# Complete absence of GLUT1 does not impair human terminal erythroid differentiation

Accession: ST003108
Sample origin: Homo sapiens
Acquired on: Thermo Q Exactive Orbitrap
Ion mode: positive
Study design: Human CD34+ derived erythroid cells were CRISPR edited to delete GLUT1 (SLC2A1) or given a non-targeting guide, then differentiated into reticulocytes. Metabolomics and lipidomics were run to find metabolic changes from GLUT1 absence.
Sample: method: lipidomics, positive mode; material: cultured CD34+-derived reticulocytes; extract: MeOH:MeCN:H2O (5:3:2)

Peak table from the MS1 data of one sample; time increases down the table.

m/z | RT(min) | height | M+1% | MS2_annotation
163.111 | 0.75 | 4.3e5 | - |
594.159 | 0.75 | 3.2e5 | - |
417.224 | 0.75 | 2.8e5 | - |
205.122 | 0.75 | 2.7e5 | - |
395.242 | 0.75 | 2.7e5 | 26 |
358.222 | 0.75 | 2.6e5 | - |
344.984 | 0.75 | 2.5e5 | - |
219.174 | 0.75 | 2.5e5 | - |
247.004 | 0.75 | 2.2e5 | 11 |
195.101 | 0.75 | 2.1e5 | - |
262.982 | 0.75 | 2.0e5 | - |
442.316 | 0.75 | 1.8e5 | - |
477.199 | 0.75 | 1.7e5 | - |
140.002 | 0.75 | 1.6e5 | - |
134.569 | 0.75 | 1.4e5 | - |
159.080 | 0.75 | 1.4e5 | - |
277.175 | 0.77 | 2.8e5 | 17 | C12H25N2O5+
158.165 | 0.77 | 2.4e5 | 11 | C8H20N3+
357.278 | 0.77 | 2.2e5 | - |
146.165 | 0.77 | 2.0e5 | - | spermidine, C7H19N3 [M+H]+
343.295 | 0.79 | 7.4e5 | - |
240.232 | 0.79 | 2.4e5 | - |
365.277 | 0.79 | 1.4e5 | - |
370.259 | 0.82 | 9.3e5 | 24 |
375.214 | 0.82 | 4.4e5 | - |
297.170 | 0.82 | 1.5e5 | - |
391.188 | 0.84 | 5.9e5 | 20 |
223.096 | 0.84 | 3.0e5 | - |
241.107 | 0.84 | 2.6e5 | - |
165.051 | 0.86 | 3.9e5 | - |
181.028 | 0.86 | 3.1e5 | - |
228.138 | 0.86 | 2.2e5 | 19 |
301.285 | 0.90 | 1.9e5 | - |
420.332 | 0.92 | 1.8e5 | 23 |
200.237 | 0.95 | 2.3e5 | - |
223.064 | 0.97 | 2.9e5 | - |
214.253 | 1.08 | 1.1e6 | 14 |
184.082 | 1.10 | 6.4e5 | - |
304.300 | 1.12 | 1.9e6 | 22 | C21H38N [M]+
230.248 | 1.12 | 1.1e6 | 15 |
227.223 | 1.21 | 2.8e5 | - | C12H27N4+
234.052 | 1.21 | 1.5e5 | - |
448.363 | 1.25 | 5.5e5 | 26 |
492.389 | 1.25 | 4.1e5 | - |
221.154 | 1.25 | 1.8e5 | - |
489.390 | 1.27 | 2.0e5 | - | C26H53N2O6+
149.023 | 1.29 | 5.9e5 | - | C8H5O3+
371.327 | 1.29 | 4.0e5 | - |
301.141 | 1.29 | 3.8e5 | 16 |
199.999 | 1.29 | 3.7e5 | - |
404.337 | 1.29 | 2.5e5 | - |
445.363 | 1.29 | 2.1e5 | - |
267.172 | 1.29 | 2.0e5 | - |
219.211 | 1.29 | 1.8e5 | - |
399.250 | 1.36 | 1.5e5 | - |
882.568 | 1.38 | 1.6e5 | 50 |
441.788 | 1.38 | 1.4e5 | - |
298.347 | 1.40 | 2.5e5 | 19 |
228.269 | 1.42 | 5.6e5 | - | C15H34N+
424.342 | 1.47 | 3.1e6 | 28 | C25H46NO4+
448.342 | 1.47 | 7.7e5 | - | CAR 20:4, C27H45NO4 [M+H]+
380.256 | 1.49 | 5.9e5 | 18 | SPBP 18:1;O2, C18H38NO5P [M+H]+
452.277 | 1.49 | 2.4e5 | 22 | LPE 16:1, C21H42NO7P [M+H]+
332.331 | 1.51 | 1.2e6 | 25 | C23H42N [M]+
244.139 | 1.51 | 3.0e5 | - |
242.284 | 1.53 | 1.2e6 | 17 |
541.352 | 1.53 | 3.9e5 | 34 |
297.082 | 1.53 | 2.9e5 | - |
482.324 | 1.53 | 1.9e5 | - |
351.337 | 1.53 | 1.6e5 | - |
520.340 | 1.55 | 3.7e6 | 30 |
544.340 | 1.55 | 4.5e5 | 29 |
542.322 | 1.55 | 1.7e5 | - |
258.279 | 1.58 | 1.4e6 | 16 |
526.293 | 1.58 | 1.9e5 | 36 |
502.293 | 1.60 | 1.9e6 | 28 |
478.293 | 1.60 | 3.1e5 | 26 | LPE 18:2, C23H44NO7P [M+H]+
400.342 | 1.62 | 4.1e6 | - | C23H46NO4+
281.295 | 1.62 | 1.1e6 | 21 |
466.329 | 1.62 | 2.2e5 | 27 |
382.272 | 1.62 | 1.9e5 | 19 |
618.400 | 1.64 | 1.6e6 | - |
556.442 | 1.64 | 1.6e5 | 31 |
284.331 | 1.66 | 7.6e5 | 20 |
528.308 | 1.66 | 2.8e5 | 35 | LPE 22:5, C27H46NO7P [M+H]+
512.416 | 1.66 | 1.9e5 | 27 |
466.293 | 1.69 | 8.0e5 | 25 | LPE 17:1, C22H44NO7P [M+H]+
546.355 | 1.69 | 4.8e5 | 35 |
468.390 | 1.69 | 2.4e5 | 26 |
361.321 | 1.69 | 1.3e5 | - |
496.339 | 1.71 | 1.9e7 | 28 |
426.357 | 1.71 | 6.4e6 | 28 | C25H48NO4+
326.378 | 1.71 | 2.3e6 | 24 |
518.321 | 1.71 | 8.8e5 | 27 | LPC 16:0, C24H50NO7P [M+Na]+
402.358 | 1.71 | 3.3e5 | - |
331.310 | 1.71 | 3.1e5 | - |
424.363 | 1.71 | 2.3e5 | 24 |
570.457 | 1.73 | 1.4e5 | 29 |
624.350 | 1.75 | 9.2e5 | - |
454.293 | 1.75 | 7.3e5 | 25 |
526.315 | 1.75 | 5.4e5 | 28 |
552.330 | 1.75 | 3.3e5 | - |
504.308 | 1.75 | 2.1e5 | 31 |
522.355 | 1.77 | 6.3e6 | 29 | C26H53NO7P+
475.297 | 1.77 | 2.4e6 | 30 |
544.337 | 1.77 | 2.7e5 | 34 | C26H52NO7P [M+Na]+
242.284 | 1.77 | 2.1e5 | - |
636.423 | 1.79 | 2.7e5 | - | C32H63NO9P+
526.431 | 1.79 | 1.9e5 | 30 |
572.371 | 1.79 | 1.4e5 | - | LPC 22:4, C30H54NO7P [M+H]+
652.382 | 1.79 | 1.3e5 | - |
251.047 | 1.79 | 1.3e5 | - |
480.309 | 1.82 | 1.0e6 | 27 | LPE 18:1, C23H46NO7P [M+H]+
480.345 | 1.82 | 4.9e5 | 28 | C24H51NO6P+
530.324 | 1.82 | 4.1e5 | 35 |
360.362 | 1.82 | 2.0e5 | 26 |
747.479 | 1.82 | 1.8e5 | 45 |
650.439 | 1.84 | 9.7e5 | 38 |
482.361 | 1.84 | 4.8e5 | - |
482.405 | 1.84 | 2.2e5 | 28 |
510.356 | 1.86 | 1.9e6 | 28 |
690.457 | 1.86 | 3.8e5 | 43 |
438.379 | 1.86 | 2.3e5 | 23 | C23H52NO6+
680.449 | 1.88 | 1.7e5 | - |
371.101 | 1.90 | 2.5e5 | 25 |
428.373 | 1.93 | 3.3e6 | 29 |
327.301 | 1.93 | 1.0e6 | - | C19H39N2O2+
494.360 | 1.93 | 1.8e5 | - |
420.332 | 1.93 | 1.6e5 | - |
584.473 | 1.93 | 1.3e5 | 35 |
399.369 | 1.95 | 6.4e5 | - |
341.316 | 1.95 | 3.6e5 | - | C20H41N2O2+
540.447 | 1.95 | 1.7e5 | 33 |
270.315 | 1.95 | 1.6e5 | - |
286.310 | 1.97 | 2.5e5 | - | C18H40NO+
524.370 | 1.99 | 8.4e7 | 30 | C26H55NO7P+
546.352 | 1.99 | 3.7e6 | 30 |
582.423 | 1.99 | 1.7e6 | - |
562.326 | 1.99 | 7.5e5 | - |
622.407 | 1.99 | 3.3e5 | 35 | C31H61NO9P [M]+
430.389 | 1.99 | 2.4e5 | - |
496.420 | 1.99 | 2.3e5 | 23 |
455.395 | 1.99 | 2.2e5 | - |
532.340 | 1.99 | 2.0e5 | 45 | LPE 22:3, C27H50NO7P [M+H]+
359.342 | 1.99 | 1.9e5 | - |
184.073 | 1.99 | 1.7e5 | - |
608.392 | 1.99 | 1.3e5 | - |
452.394 | 2.01 | 2.5e5 | 23 |
259.169 | 2.01 | 2.5e5 | - |
631.330 | 2.01 | 2.0e5 | - |
656.422 | 2.01 | 1.7e5 | - |
400.378 | 2.01 | 1.4e5 | - |
674.462 | 2.03 | 1.5e7 | 44 |
256.263 | 2.03 | 1.6e6 | 16 |
808.568 | 2.03 | 8.4e5 | 46 |
482.324 | 2.03 | 6.2e5 | - |
580.360 | 2.03 | 5.2e5 | - |
672.446 | 2.03 | 1.6e5 | - |
715.488 | 2.05 | 5.6e6 | 44 |
267.122 | 2.05 | 7.3e5 | - |
323.185 | 2.05 | 5.8e5 | - |
354.336 | 2.05 | 5.2e5 | 23 | C22H44NO2+
336.326 | 2.05 | 3.7e5 | 23 | C22H42NO+
664.454 | 2.05 | 2.3e5 | 42 |
369.384 | 2.05 | 2.0e5 | - |
550.387 | 2.05 | 1.8e5 | - |
219.174 | 2.05 | 1.6e5 | - |
131.118 | 2.05 | 1.6e5 | - | C6H15N2O+
412.389 | 2.08 | 1.2e6 | 25 |
431.068 | 2.08 | 1.5e5 | - |
678.470 | 2.10 | 4.2e5 | 36 | C35H69NO9P+
469.412 | 2.10 | 4.0e5 | - |
430.271 | 2.10 | 2.9e5 | 27 |
371.101 | 2.10 | 2.7e5 | 30 |
554.176 | 2.10 | 2.6e5 | 47 |
358.368 | 2.10 | 1.9e5 | - |
429.273 | 2.10 | 1.9e5 | - |
488.324 | 2.10 | 1.7e5 | - |
393.348 | 2.10 | 1.5e5 | - |
353.266 | 2.10 | 1.3e5 | - |
538.387 | 2.12 | 4.0e5 | - | LPC 19:0, C27H56NO7P [M+H]+
788.543 | 2.12 | 1.8e5 | - | C42H79NO10P+
878.611 | 2.21 | 2.0e5 | 55 |
836.600 | 2.23 | 2.4e6 | 49 |
594.413 | 2.23 | 5.5e5 | 33 | C30H60NO8P [M+H]+
427.401 | 2.23 | 4.4e5 | - |
369.348 | 2.23 | 1.9e5 | - | C22H45N2O2+
552.403 | 2.25 | 3.0e5 | - | LPC 20:0, C28H58NO7P [M+H]+
363.253 | 2.25 | 2.3e5 | 23 |
858.584 | 2.25 | 1.8e5 | 54 |
444.380 | 2.27 | 2.8e5 | 26 |
834.584 | 2.27 | 2.1e5 | 47 |
608.429 | 2.27 | 1.4e5 | - |
790.559 | 2.29 | 1.3e6 | 47 |
284.295 | 2.32 | 1.7e6 | 21 |
816.574 | 2.32 | 5.6e5 | 46 |
628.194 | 2.32 | 3.1e5 | 56 |
669.221 | 2.32 | 2.2e5 | - |
401.341 | 2.34 | 6.0e6 | 30 |
367.336 | 2.34 | 2.3e6 | 30 |
385.346 | 2.34 | 7.5e5 | 31 |
788.543 | 2.34 | 2.3e5 | 48 | C42H79NO10P+
381.297 | 2.36 | 3.2e5 | - |
310.310 | 2.36 | 1.4e5 | - |
622.444 | 2.38 | 5.3e5 | - | PC 24:0, C32H64NO8P [M+H]+
860.600 | 2.40 | 1.6e5 | 50 |
648.459 | 2.42 | 2.0e5 | - | PC 26:1, C34H66NO8P [M+H]+
966.629 | 2.42 | 1.4e5 | 72 |
399.326 | 2.42 | 1.3e5 | - |
391.284 | 2.45 | 3.5e7 | 27 |
449.337 | 2.45 | 8.3e6 | 28 |
149.023 | 2.45 | 7.3e6 | 9 |
413.266 | 2.45 | 4.9e6 | 25 |
279.159 | 2.45 | 3.5e6 | 17 |
209.081 | 2.45 | 3.2e6 | 11 |
191.070 | 2.45 | 3.1e6 | 12 | C11H11O3+
478.389 | 2.45 | 2.0e6 | 32 | C29H52NO4+
429.240 | 2.45 | 1.4e6 | 24 |
436.342 | 2.45 | 6.7e5 | 29 |
251.128 | 2.45 | 4.9e5 | 15 | C14H19O4+
492.404 | 2.45 | 4.1e5 | 28 |
521.431 | 2.45 | 3.3e5 | 32 |
463.378 | 2.45 | 3.3e5 | - |
261.148 | 2.45 | 2.9e5 | - |
190.050 | 2.45 | 1.9e5 | - |
464.371 | 2.45 | 1.9e5 | - |
168.037 | 2.45 | 1.4e5 | - |
371.315 | 2.47 | 3.6e6 | 24 | Di(2-ethylhexyl) adipate, C22H42O4 [M+H]+
818.589 | 2.47 | 2.1e6 | 47 |
774.563 | 2.47 | 9.5e5 | 49 |
383.331 | 2.47 | 6.8e5 | 30 |
259.190 | 2.47 | 3.6e5 | - |
388.342 | 2.47 | 3.1e5 | - | C22H42O4 [M+NH4]+
429.369 | 2.47 | 2.9e5 | - |
756.553 | 2.47 | 1.5e5 | 54 | PC 34:3, C42H78NO8P [M+H]+
606.449 | 2.47 | 1.5e5 | - | LPC 24:1, C32H64NO7P [M+H]+
301.237 | 2.47 | 1.4e5 | - |
772.548 | 2.49 | 6.1e5 | 47 |
950.634 | 2.49 | 5.2e5 | 63 |
636.459 | 2.49 | 3.6e5 | 39 | PC 25:0, C33H66NO8P [M+H]+
702.213 | 2.49 | 3.3e5 | 62 |
368.425 | 2.49 | 3.2e5 | 28 |
1008.663 | 2.49 | 1.4e5 | - |
298.310 | 2.49 | 1.4e5 | - |
991.661 | 2.51 | 2.7e5 | 61 |
312.326 | 2.51 | 2.2e5 | 19 |
673.527 | 2.55 | 1.0e6 | - | SM 32:2;O2, C37H73N2O6P [M+H]+
856.511 | 2.55 | 7.3e5 | 54 |
650.475 | 2.55 | 6.7e5 | - | C34H69NO8P+
338.341 | 2.58 | 3.4e6 | 25 |
832.511 | 2.58 | 1.2e6 | 49 |
776.575 | 2.58 | 1.6e5 | 48 |
808.511 | 2.60 | 4.2e5 | 48 |
1007.663 | 2.60 | 3.4e5 | - |
419.315 | 2.62 | 1.0e6 | 27 |
617.536 | 2.62 | 8.7e5 | - |
477.369 | 2.62 | 3.3e5 | 30 |
559.483 | 2.62 | 2.3e5 | - |
858.525 | 2.62 | 1.8e5 | 84 |
934.639 | 2.64 | 1.4e7 | 63 |
975.665 | 2.64 | 7.4e6 | 64 |
955.568 | 2.64 | 7.0e5 | - |
933.628 | 2.64 | 1.4e5 | - |
784.511 | 2.66 | 9.2e5 | 50 | PS 36:4, C42H74NO10P [M+H]+
834.527 | 2.66 | 7.8e5 | 58 |
802.594 | 2.66 | 7.1e5 | 47 | C44H85NO9P+
800.579 | 2.66 | 5.4e5 | 49 |
599.503 | 2.66 | 2.2e5 | - |
575.503 | 2.66 | 1.6e5 | - |
675.543 | 2.68 | 1.1e7 | 41 | SM 32:1;O2, C37H75N2O6P [M+H]+
810.527 | 2.68 | 4.3e6 | 49 | PS 38:5, C44H76NO10P [M+H]+
366.373 | 2.68 | 3.3e5 | 28 |
625.519 | 2.68 | 3.2e5 | - |
433.331 | 2.68 | 2.8e5 | 31 |
728.521 | 2.68 | 1.7e5 | - | PC 32:3, C40H74NO8P [M+H]+
491.384 | 2.68 | 1.3e5 | - |
786.526 | 2.71 | 4.1e5 | 47 |
832.509 | 2.71 | 3.2e5 | 56 |
701.558 | 2.73 | 1.9e7 | 44 | SM 34:2;O2, C39H77N2O6P [M+H]+
723.540 | 2.73 | 1.2e6 | - |
184.073 | 2.73 | 4.8e5 | - |
806.555 | 2.73 | 1.5e5 | - |
429.372 | 2.75 | 5.7e6 | - | C29H49O2+
774.563 | 2.75 | 4.8e5 | 44 | C42H81NO9P+
689.558 | 2.77 | 3.3e6 | - |
836.542 | 2.77 | 2.9e6 | 51 | PS 40:6, C46H78NO10P [M+H]+
730.537 | 2.77 | 2.8e6 | 44 |
447.346 | 2.77 | 5.5e5 | 29 |
754.537 | 2.77 | 4.3e5 | - |
858.524 | 2.77 | 2.8e5 | 47 |
812.542 | 2.79 | 1.3e7 | 49 |
834.524 | 2.79 | 9.9e5 | 50 |
788.543 | 2.79 | 6.6e5 | 47 | C42H78NO10P [M+H]+
627.534 | 2.79 | 6.5e5 | - |
1283.828 | 2.79 | 4.8e5 | 87 |
505.400 | 2.79 | 3.7e5 | 33 |
737.500 | 2.79 | 3.2e5 | - |
728.577 | 2.79 | 1.7e5 | - |
838.557 | 2.81 | 2.0e6 | 51 |
830.568 | 2.81 | 9.3e5 | 53 |
712.491 | 2.81 | 2.1e5 | - |
860.539 | 2.81 | 2.1e5 | - |
425.362 | 2.81 | 1.4e5 | - |
756.552 | 2.84 | 7.8e6 | 46 |
462.146 | 2.84 | 2.7e6 | 38 |
445.119 | 2.84 | 1.9e6 | 35 |
814.605 | 2.84 | 1.3e6 | 52 |
838.604 | 2.84 | 5.8e5 | 51 |
778.534 | 2.84 | 3.0e5 | 40 |
809.575 | 2.84 | 2.0e5 | - |
703.573 | 2.86 | 2.6e7 | 43 |
744.552 | 2.86 | 2.7e6 | 49 | C41H79NO8P+
788.520 | 2.86 | 1.5e6 | 50 |
725.555 | 2.86 | 1.5e6 | - |
738.505 | 2.86 | 1.4e6 | 43 | PE 36:5, C41H72NO8P [M+H]+
776.578 | 2.86 | 4.1e5 | - |
806.567 | 2.88 | 2.0e7 | 51 | PC 38:6, C46H80NO8P [M+H]+
732.552 | 2.88 | 1.4e7 | 44 |
729.589 | 2.88 | 6.8e6 | - | SM 36:2;O2, C41H81N2O6P [M+H]+
864.620 | 2.88 | 6.5e6 | 53 |
764.521 | 2.88 | 6.3e6 | 49 |
828.550 | 2.88 | 9.7e5 | - |
1249.822 | 2.88 | 9.7e5 | - |
714.505 | 2.88 | 6.9e5 | 40 |
786.502 | 2.88 | 6.9e5 | - |
754.535 | 2.88 | 6.4e5 | 48 |
1208.794 | 2.88 | 3.8e5 | - |
519.343 | 2.88 | 3.5e5 | 42 |
507.285 | 2.88 | 1.8e5 | - |
459.285 | 2.88 | 1.7e5 | - |
567.342 | 2.88 | 1.6e5 | - |
862.552 | 2.88 | 1.5e5 | - |
858.587 | 2.88 | 1.4e5 | - |
623.502 | 2.88 | 1.4e5 | - |
782.567 | 2.90 | 6.0e7 | 49 |
840.620 | 2.90 | 1.4e7 | 53 |
804.549 | 2.90 | 2.3e6 | 51 |
1210.809 | 2.90 | 2.1e6 | 79 |
1251.836 | 2.90 | 2.0e6 | 81 |
832.583 | 2.90 | 1.9e6 | 55 |
770.566 | 2.90 | 9.3e5 | 53 |
1267.831 | 2.90 | 7.5e5 | 84 |
1226.806 | 2.90 | 5.0e5 | 82 |
890.635 | 2.90 | 4.8e5 | - |
820.522 | 2.90 | 3.5e5 | - |
728.557 | 2.90 | 3.0e5 | - |
259.169 | 2.90 | 2.2e5 | - |
758.567 | 2.92 | 3.8e8 | 47 | C42H81NO8P+
816.620 | 2.92 | 3.6e7 | 48 |
780.549 | 2.92 | 1.0e7 | 49 |
761.576 | 2.92 | 8.8e6 | - |
796.523 | 2.92 | 1.9e6 | 39 |
184.073 | 2.92 | 1.7e6 | 6 |
819.629 | 2.92 | 9.7e5 | - |
717.587 | 2.92 | 3.6e5 | - | SM 35:1;O2, C40H81N2O6P [M+H]+
720.551 | 2.92 | 3.1e5 | - | PC 31:0, C39H78NO8P [M+H]+
690.504 | 2.92 | 2.8e5 | - |
784.582 | 2.94 | 9.9e7 | 47 |
740.521 | 2.94 | 1.9e7 | 45 | PE 36:4, C41H74NO8P [M+H]+
808.582 | 2.94 | 1.6e7 | 49 |
842.635 | 2.94 | 1.1e7 | 52 |
790.535 | 2.94 | 3.5e6 | 42 |
746.567 | 2.94 | 2.7e6 | 46 |
762.503 | 2.94 | 8.6e5 | 32 |
722.511 | 2.94 | 6.5e5 | - |
822.539 | 2.94 | 5.6e5 | - |
599.502 | 2.94 | 4.9e5 | 49 |
1209.798 | 2.94 | 3.7e5 | - |
821.586 | 2.94 | 1.6e5 | - |
766.537 | 2.96 | 2.3e7 | 47 |
716.521 | 2.96 | 5.6e6 | 45 |
796.582 | 2.96 | 1.1e6 | 47 | C45H83NO8P+
742.536 | 2.98 | 1.7e7 | 44 |
536.164 | 2.98 | 1.4e7 | 49 |
742.572 | 2.98 | 5.8e6 | 47 |
772.583 | 2.98 | 5.5e6 | 47 | C43H83NO8P+
734.568 | 2.98 | 5.1e6 | 43 |
766.572 | 2.98 | 3.7e6 | 46 |
748.526 | 2.98 | 1.9e6 | 49 |
792.550 | 2.98 | 1.7e6 | 54 |
792.588 | 2.98 | 1.4e6 | 51 |
731.604 | 2.98 | 9.2e5 | 42 |
830.636 | 2.98 | 5.9e5 | - |
824.625 | 2.98 | 4.2e5 | - |
801.626 | 2.98 | 2.7e5 | - |
760.583 | 3.00 | 1.8e8 | 47 | PC 34:1, C42H82NO8P [M+H]+
818.636 | 3.00 | 1.9e7 | 51 |
794.603 | 3.00 | 7.7e6 | 50 | PC O-38:5, C46H84NO7P [M+H]+
724.526 | 3.00 | 7.3e6 | 46 |
768.587 | 3.00 | 5.0e6 | 49 | PC O-36:4, C44H82NO7P [M+H]+
744.587 | 3.00 | 3.2e6 | 42 |
834.598 | 3.00 | 3.2e6 | 50 | PC 40:6, C48H84NO8P [M+H]+
774.541 | 3.00 | 1.6e6 | 49 |
798.539 | 3.00 | 1.2e6 | 42 |
757.620 | 3.00 | 1.0e6 | - |
798.597 | 3.00 | 7.6e5 | - |
826.641 | 3.00 | 5.9e5 | - |
892.652 | 3.00 | 3.5e5 | - |
190.143 | 3.00 | 2.7e5 | - |
1194.815 | 3.03 | 3.1e7 | 82 |
